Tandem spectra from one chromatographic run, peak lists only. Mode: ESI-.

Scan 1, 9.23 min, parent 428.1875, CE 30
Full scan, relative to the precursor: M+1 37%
Peak m/z | INTENSITY
:--- | :---
304.972 | 0.088
273.790 | 0.096
211.122 | 1.000
173.052 | 0.091
121.004 | 0.089
72.010 | 0.077
61.971 | 0.094
50.023 | 0.076

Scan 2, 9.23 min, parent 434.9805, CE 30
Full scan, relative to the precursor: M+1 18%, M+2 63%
Peak m/z | INTENSITY
:--- | :---
431.308 | 0.844
394.290 | 1.000
241.124 | 0.857
205.157 | 0.803
148.196 | 0.708
106.061 | 0.834
91.990 | 0.814

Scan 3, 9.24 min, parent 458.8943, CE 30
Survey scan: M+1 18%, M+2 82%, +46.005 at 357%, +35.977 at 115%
Peak m/z | INTENSITY
:--- | :---
353.277 | 0.886
267.231 | 1.000
247.190 | 0.976
61.994 | 0.775

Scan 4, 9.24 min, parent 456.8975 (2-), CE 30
Peak m/z | INTENSITY
:--- | :---
807.016 | 0.292
302.604 | 0.293
271.834 | 0.196
214.539 | 1.000
197.070 | 0.206
167.863 | 0.217
162.260 | 0.219
117.160 | 0.204
89.002 | 0.208
74.540 | 0.192

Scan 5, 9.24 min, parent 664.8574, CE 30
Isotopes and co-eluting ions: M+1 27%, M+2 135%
Peak m/z | INTENSITY
:--- | :---
550.347 | 0.278
224.941 | 0.246
191.024 | 0.248
158.975 | 0.844
115.920 | 1.000
100.932 | 0.654

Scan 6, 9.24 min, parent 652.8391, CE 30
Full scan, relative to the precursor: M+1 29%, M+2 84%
Peak m/z | INTENSITY
:--- | :---
627.207 | 0.220
574.685 | 0.268
281.014 | 0.203
269.750 | 0.233
176.151 | 0.237
158.975 | 0.631
115.920 | 1.000
100.932 | 0.529
61.994 | 0.229

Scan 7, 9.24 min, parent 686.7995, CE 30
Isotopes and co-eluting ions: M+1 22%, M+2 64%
Peak m/z | INTENSITY
:--- | :---
631.792 | 0.498
604.922 | 0.516
450.182 | 0.527
375.163 | 0.679
306.329 | 0.536
168.042 | 0.866
158.975 | 0.740
129.078 | 0.467
115.920 | 1.000
100.933 | 0.906

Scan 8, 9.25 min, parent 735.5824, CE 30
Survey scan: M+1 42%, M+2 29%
Peak m/z | INTENSITY
:--- | :---
409.726 | 0.761
391.187 | 0.745
176.904 | 0.669
107.965 | 0.775
74.095 | 0.711
64.086 | 1.000
61.920 | 0.755

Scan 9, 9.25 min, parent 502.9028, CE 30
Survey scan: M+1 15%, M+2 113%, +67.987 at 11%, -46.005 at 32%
Peak m/z | INTENSITY
:--- | :---
444.727 | 0.142
360.671 | 0.110
360.415 | 0.121
317.748 | 0.103
305.092 | 0.117
278.974 | 0.120
212.112 | 1.000

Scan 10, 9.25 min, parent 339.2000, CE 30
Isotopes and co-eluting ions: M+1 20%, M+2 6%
Peak m/z | INTENSITY
:--- | :---
339.200 | 1.000
218.246 | 0.036
212.801 | 0.186
129.962 | 0.028

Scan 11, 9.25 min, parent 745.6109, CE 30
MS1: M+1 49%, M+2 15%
Peak m/z | INTENSITY
:--- | :---
685.530 | 0.507
369.329 | 0.087
283.786 | 0.080
250.765 | 0.081
210.882 | 1.000
210.871 | 0.152
168.042 | 0.570
109.062 | 0.077
78.958 | 0.130

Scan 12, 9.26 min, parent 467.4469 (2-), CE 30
Peak m/z | INTENSITY
:--- | :---
569.009 | 0.078
467.446 | 1.000
437.436 | 0.182
423.421 | 0.270
302.608 | 0.133
302.590 | 0.128
263.973 | 0.087
210.569 | 0.111
210.556 | 0.862
102.096 | 0.081

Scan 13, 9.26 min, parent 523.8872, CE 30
Peak m/z | INTENSITY
:--- | :---
494.154 | 0.106
405.828 | 0.107
328.279 | 0.116
296.031 | 0.108
286.048 | 0.105
211.166 | 1.000
211.154 | 0.202
97.897 | 0.120
61.987 | 0.337
59.013 | 0.175

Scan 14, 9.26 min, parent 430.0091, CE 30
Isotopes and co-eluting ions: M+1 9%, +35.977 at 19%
Peak m/z | INTENSITY
:--- | :---
366.723 | 0.116
210.970 | 1.000
210.958 | 0.255
203.126 | 0.113
128.009 | 0.762
84.996 | 0.135

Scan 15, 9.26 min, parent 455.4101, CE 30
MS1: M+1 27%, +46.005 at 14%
Peak m/z | INTENSITY
:--- | :---
455.410 | 1.000
413.087 | 0.207
377.937 | 0.241
343.272 | 0.273
249.805 | 0.222
248.109 | 0.286
212.149 | 0.262
150.142 | 0.239
147.913 | 0.212
56.052 | 0.210

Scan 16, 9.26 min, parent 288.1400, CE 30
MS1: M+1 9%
Peak m/z | INTENSITY
:--- | :---
245.085 | 1.000
202.212 | 0.093
202.030 | 0.188
116.014 | 0.106
114.037 | 0.099
99.925 | 0.135

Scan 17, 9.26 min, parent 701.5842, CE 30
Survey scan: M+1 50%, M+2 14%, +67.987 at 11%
Peak m/z | INTENSITY
:--- | :---
673.686 | 0.091
608.016 | 0.086
602.603 | 0.085
412.953 | 0.079
210.752 | 1.000
140.155 | 0.092
122.868 | 0.090
121.110 | 0.078
116.920 | 0.096
100.933 | 0.095

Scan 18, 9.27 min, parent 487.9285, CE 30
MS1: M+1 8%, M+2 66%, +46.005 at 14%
Peak m/z | INTENSITY
:--- | :---
380.002 | 0.433
230.086 | 0.420
185.236 | 0.396
143.134 | 0.400
139.088 | 0.384
106.073 | 0.407
83.040 | 0.450
76.923 | 0.352
75.902 | 0.353
61.987 | 1.000

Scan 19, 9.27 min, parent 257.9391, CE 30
Peak m/z | INTENSITY
:--- | :---
257.939 | 1.000
249.151 | 0.023
184.184 | 0.024
159.859 | 0.027
128.009 | 0.042
114.136 | 0.020

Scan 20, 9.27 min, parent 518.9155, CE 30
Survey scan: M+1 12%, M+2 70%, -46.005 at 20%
Peak m/z | INTENSITY
:--- | :---
477.865 | 1.000
227.933 | 0.916
152.005 | 0.939
140.118 | 0.895
123.131 | 0.863
109.868 | 0.788
78.918 | 0.862

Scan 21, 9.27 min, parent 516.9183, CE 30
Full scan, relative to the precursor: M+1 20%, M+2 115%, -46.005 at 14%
Peak m/z | INTENSITY
:--- | :---
466.996 | 1.000
391.026 | 0.799
373.972 | 0.742
354.115 | 0.746
318.110 | 0.723
267.289 | 0.754
264.067 | 0.937
125.098 | 0.712
109.103 | 0.675
87.040 | 0.856

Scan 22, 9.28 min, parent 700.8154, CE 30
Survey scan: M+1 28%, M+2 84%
Peak m/z | INTENSITY
:--- | :---
598.340 | 0.300
503.786 | 0.324
398.205 | 0.284
341.916 | 0.319
158.975 | 0.350
115.920 | 1.000
100.932 | 0.556
87.920 | 0.254

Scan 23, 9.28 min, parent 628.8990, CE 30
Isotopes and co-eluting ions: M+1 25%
Peak m/z | INTENSITY
:--- | :---
620.047 | 0.936
484.032 | 0.853
191.937 | 0.744
158.975 | 1.000
141.171 | 0.817
52.062 | 0.800

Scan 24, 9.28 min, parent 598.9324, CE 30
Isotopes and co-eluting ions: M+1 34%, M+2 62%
Peak m/z | INTENSITY
:--- | :---
555.884 | 0.569
315.222 | 0.473
294.026 | 0.453
226.145 | 0.447
212.046 | 0.577
136.887 | 0.531
122.997 | 0.544
115.920 | 1.000
100.932 | 0.613

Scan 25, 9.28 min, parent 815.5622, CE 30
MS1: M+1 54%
Peak m/z | INTENSITY
:--- | :---
755.469 | 0.250
709.432 | 0.314
350.016 | 0.221
338.143 | 0.238
230.177 | 0.227
210.984 | 0.238
207.077 | 0.202
158.975 | 1.000
115.920 | 0.952
100.932 | 0.815

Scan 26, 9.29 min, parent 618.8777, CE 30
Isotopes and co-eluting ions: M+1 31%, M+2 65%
Peak m/z | INTENSITY
:--- | :---
535.458 | 0.490
473.166 | 0.623
452.072 | 0.471
395.391 | 0.502
332.255 | 0.514
252.749 | 0.460
115.920 | 1.000
114.080 | 0.470
100.933 | 0.934
56.053 | 0.496

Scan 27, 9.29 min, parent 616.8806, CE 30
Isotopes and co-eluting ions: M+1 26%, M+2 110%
Peak m/z | INTENSITY
:--- | :---
356.986 | 0.372
319.397 | 0.307
187.153 | 0.287
178.188 | 0.256
158.974 | 0.847
152.983 | 0.277
129.169 | 0.298
115.920 | 0.928
100.933 | 1.000
97.019 | 0.293

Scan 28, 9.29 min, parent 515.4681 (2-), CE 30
Peak m/z | INTENSITY
:--- | :---
368.775 | 0.264
305.015 | 0.210
302.595 | 0.309
214.543 | 1.000
214.269 | 0.206
137.701 | 0.218
135.519 | 0.252
99.569 | 0.236
96.968 | 0.247

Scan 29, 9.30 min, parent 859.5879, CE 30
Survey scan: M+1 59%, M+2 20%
Peak m/z | INTENSITY
:--- | :---
701.687 | 0.158
587.781 | 0.162
492.187 | 0.197
480.377 | 0.163
351.053 | 0.164
310.298 | 0.129
185.987 | 0.151
158.975 | 0.787
115.919 | 1.000
100.932 | 0.664

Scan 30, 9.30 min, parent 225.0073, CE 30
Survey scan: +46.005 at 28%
Peak m/z | INTENSITY
:--- | :---
225.007 | 1.000
208.975 | 0.178
173.910 | 0.100
151.154 | 0.084
60.954 | 0.082
52.975 | 0.091

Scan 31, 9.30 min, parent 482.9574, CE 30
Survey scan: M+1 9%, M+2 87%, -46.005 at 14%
Peak m/z | INTENSITY
:--- | :---
473.844 | 0.160
435.010 | 0.151
333.825 | 0.146
328.705 | 0.172
328.682 | 0.162
257.316 | 0.160
213.064 | 1.000
136.844 | 0.157
125.076 | 0.132

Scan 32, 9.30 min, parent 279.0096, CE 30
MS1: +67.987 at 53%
Peak m/z | INTENSITY
:--- | :---
243.111 | 0.047
232.924 | 0.079
159.875 | 0.047
137.092 | 0.046
128.009 | 1.000
121.150 | 0.046

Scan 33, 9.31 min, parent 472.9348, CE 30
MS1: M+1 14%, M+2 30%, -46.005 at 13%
Peak m/z | INTENSITY
:--- | :---
438.894 | 1.000
375.066 | 0.937
306.001 | 0.948
131.926 | 0.998
68.024 | 0.989

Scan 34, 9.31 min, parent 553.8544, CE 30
Peak m/z | INTENSITY
:--- | :---
419.950 | 0.349
365.338 | 0.406
172.989 | 0.367
91.021 | 0.362
83.007 | 0.320
61.987 | 1.000

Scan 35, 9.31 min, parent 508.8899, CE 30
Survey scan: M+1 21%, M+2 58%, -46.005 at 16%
Peak m/z | INTENSITY
:--- | :---
265.749 | 0.882
181.003 | 0.777
130.994 | 0.774
91.021 | 0.950
69.021 | 0.941
64.087 | 1.000

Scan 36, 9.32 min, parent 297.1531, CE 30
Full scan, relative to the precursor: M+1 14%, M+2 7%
Peak m/z | INTENSITY
:--- | :---
297.153 | 1.000
207.870 | 0.018
194.164 | 0.016
153.923 | 0.018
62.977 | 0.024

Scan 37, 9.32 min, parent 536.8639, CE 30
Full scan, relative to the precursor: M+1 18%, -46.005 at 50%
Peak m/z | INTENSITY
:--- | :---
523.472 | 0.989
386.226 | 0.963
375.331 | 0.901
260.034 | 0.963
236.953 | 0.917
157.977 | 0.865
110.880 | 1.000
88.040 | 0.796

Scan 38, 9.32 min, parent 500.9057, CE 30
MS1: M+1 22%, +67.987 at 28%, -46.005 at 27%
Peak m/z | INTENSITY
:--- | :---
415.190 | 0.927
175.191 | 1.000
104.038 | 0.876
101.011 | 0.785

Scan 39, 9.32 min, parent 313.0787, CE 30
Peak m/z | INTENSITY
:--- | :---
91.021 | 1.000
89.997 | 0.157
55.039 | 0.141

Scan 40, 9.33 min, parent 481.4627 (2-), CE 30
Peak m/z | INTENSITY
:--- | :---
930.335 | 0.092
707.013 | 0.094
537.868 | 0.087
481.462 | 1.000
451.451 | 0.220
409.312 | 0.087
401.661 | 0.089
302.595 | 0.113
214.546 | 0.275
148.396 | 0.093

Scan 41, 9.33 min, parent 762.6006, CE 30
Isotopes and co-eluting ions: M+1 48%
Peak m/z | INTENSITY
:--- | :---
458.850 | 0.059
366.452 | 0.052
281.262 | 0.047
246.276 | 0.053
224.887 | 0.047
166.061 | 0.050
107.986 | 0.046
98.889 | 0.055
61.987 | 1.000
59.027 | 0.053

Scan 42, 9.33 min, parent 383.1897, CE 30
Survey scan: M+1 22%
Peak m/z | INTENSITY
:--- | :---
383.190 | 0.860
248.041 | 0.185
217.205 | 0.178
210.763 | 1.000
116.927 | 0.794
104.852 | 0.143
99.925 | 0.293
50.960 | 0.135

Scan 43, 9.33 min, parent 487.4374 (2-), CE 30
Peak m/z | INTENSITY
:--- | :---
600.877 | 0.292
492.080 | 0.300
472.239 | 0.307
389.042 | 0.304
373.193 | 0.274
302.601 | 0.335
285.133 | 0.265
214.534 | 1.000
79.174 | 0.276
71.572 | 0.314

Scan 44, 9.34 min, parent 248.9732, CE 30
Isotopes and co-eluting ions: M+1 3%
Peak m/z | INTENSITY
:--- | :---
249.042 | 0.006
249.003 | 0.007
248.997 | 0.006
248.973 | 1.000
248.943 | 0.007

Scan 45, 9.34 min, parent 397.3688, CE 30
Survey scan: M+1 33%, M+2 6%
Peak m/z | INTENSITY
:--- | :---
397.369 | 0.806
277.830 | 0.096
264.795 | 0.139
178.049 | 0.118
59.013 | 1.000

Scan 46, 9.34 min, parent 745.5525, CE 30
Peak m/z | INTENSITY
:--- | :---
685.527 | 0.653
654.231 | 0.124
418.921 | 0.130
301.727 | 0.122
213.861 | 0.642
213.185 | 0.134
173.800 | 0.122
168.042 | 1.000
78.958 | 0.176
61.987 | 0.172

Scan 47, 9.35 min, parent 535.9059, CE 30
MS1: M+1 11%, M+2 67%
Peak m/z | INTENSITY
:--- | :---
458.743 | 0.448
415.160 | 0.380
353.357 | 0.372
244.145 | 0.378
144.991 | 0.361
61.987 | 1.000
60.011 | 0.377
54.009 | 0.362

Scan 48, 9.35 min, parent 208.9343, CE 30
Peak m/z | INTENSITY
:--- | :---
180.966 | 0.865
167.065 | 1.000
133.096 | 0.653
121.028 | 0.778
112.984 | 0.943
63.042 | 0.681

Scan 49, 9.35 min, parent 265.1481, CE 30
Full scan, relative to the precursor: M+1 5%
Peak m/z | INTENSITY
:--- | :---
265.148 | 1.000
154.922 | 0.063
137.136 | 0.065
96.959 | 0.175

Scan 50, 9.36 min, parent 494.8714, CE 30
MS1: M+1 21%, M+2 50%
Peak m/z | INTENSITY
:--- | :---
209.857 | 0.915
206.895 | 0.866
155.037 | 0.774
87.057 | 0.842
76.961 | 0.842
59.013 | 1.000

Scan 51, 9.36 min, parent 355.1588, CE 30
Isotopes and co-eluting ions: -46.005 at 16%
Peak m/z | INTENSITY
:--- | :---
355.159 | 0.992
350.736 | 0.200
317.820 | 0.147
116.927 | 1.000
115.920 | 0.258
100.932 | 0.191
99.925 | 0.247
72.991 | 0.138
68.092 | 0.158
55.041 | 0.157

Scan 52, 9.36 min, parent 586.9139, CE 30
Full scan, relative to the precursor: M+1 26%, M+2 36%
Peak m/z | INTENSITY
:--- | :---
558.101 | 0.108
443.673 | 0.100
340.029 | 0.104
210.220 | 0.513
210.208 | 1.000
162.199 | 0.110
133.873 | 0.118
115.920 | 0.108
81.089 | 0.093
68.908 | 0.088

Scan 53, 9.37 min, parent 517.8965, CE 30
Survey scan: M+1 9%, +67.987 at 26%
Peak m/z | INTENSITY
:--- | :---
433.281 | 0.753
421.786 | 0.646
316.901 | 0.660
308.028 | 0.833
104.023 | 0.722
85.033 | 0.623
61.987 | 1.000
61.947 | 0.640

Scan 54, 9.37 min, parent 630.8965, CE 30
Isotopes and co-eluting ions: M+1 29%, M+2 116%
Peak m/z | INTENSITY
:--- | :---
604.007 | 0.382
283.202 | 0.387
180.994 | 0.373
158.975 | 0.584
121.079 | 0.357
115.920 | 1.000
100.933 | 0.783
94.962 | 0.400
80.994 | 0.347
55.050 | 0.371

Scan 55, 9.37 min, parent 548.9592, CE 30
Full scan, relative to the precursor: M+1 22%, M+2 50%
Peak m/z | INTENSITY
:--- | :---
279.350 | 0.838
232.174 | 0.805
206.153 | 0.852
194.940 | 0.911
160.797 | 0.899
158.975 | 1.000
115.919 | 0.973
82.058 | 0.804
75.091 | 0.915
65.046 | 0.810

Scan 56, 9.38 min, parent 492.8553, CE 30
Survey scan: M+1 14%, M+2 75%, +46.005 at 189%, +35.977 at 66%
Peak m/z | INTENSITY
:--- | :---
465.017 | 0.875
381.296 | 1.000
272.801 | 0.834
268.722 | 0.935
101.879 | 0.795
93.061 | 0.714

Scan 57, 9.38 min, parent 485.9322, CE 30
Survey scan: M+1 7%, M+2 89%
Peak m/z | INTENSITY
:--- | :---
366.219 | 0.279
315.857 | 0.236
281.108 | 0.261
218.079 | 0.213
214.218 | 0.980
214.206 | 0.409
97.087 | 0.235
72.000 | 0.254
61.987 | 1.000

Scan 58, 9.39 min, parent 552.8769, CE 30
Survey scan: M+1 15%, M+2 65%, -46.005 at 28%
Peak m/z | INTENSITY
:--- | :---
495.553 | 0.838
439.679 | 0.997
290.707 | 1.000
278.254 | 0.815
231.762 | 0.888
174.183 | 0.895
132.013 | 0.788

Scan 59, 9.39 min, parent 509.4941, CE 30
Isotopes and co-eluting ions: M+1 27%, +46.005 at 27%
Peak m/z | INTENSITY
:--- | :---
509.493 | 0.691
423.959 | 0.325
415.362 | 0.311
362.687 | 0.305
331.089 | 0.321
279.338 | 0.316
175.952 | 0.292
140.916 | 0.309
108.908 | 0.302
59.013 | 1.000

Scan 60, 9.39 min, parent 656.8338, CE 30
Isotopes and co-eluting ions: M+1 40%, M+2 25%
Peak m/z | INTENSITY
:--- | :---
357.215 | 0.556
350.864 | 0.467
158.975 | 0.810
123.068 | 0.533
119.104 | 0.576
115.920 | 1.000
82.903 | 0.515
80.016 | 0.431
66.030 | 0.483
58.088 | 0.507

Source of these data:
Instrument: Thermo Q Exactive HF-X Orbitrap
This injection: method: reversed phase C30, polarity switching; run type: pooled QC; sample source: Plasma VLDL Fraction; sec fraction: QC Pool; material: Blood (plasma); chromatography: Reversed phase; Thermo Accucore C30 (150 x 2.1 mm, 2.6 µm)
Dataset: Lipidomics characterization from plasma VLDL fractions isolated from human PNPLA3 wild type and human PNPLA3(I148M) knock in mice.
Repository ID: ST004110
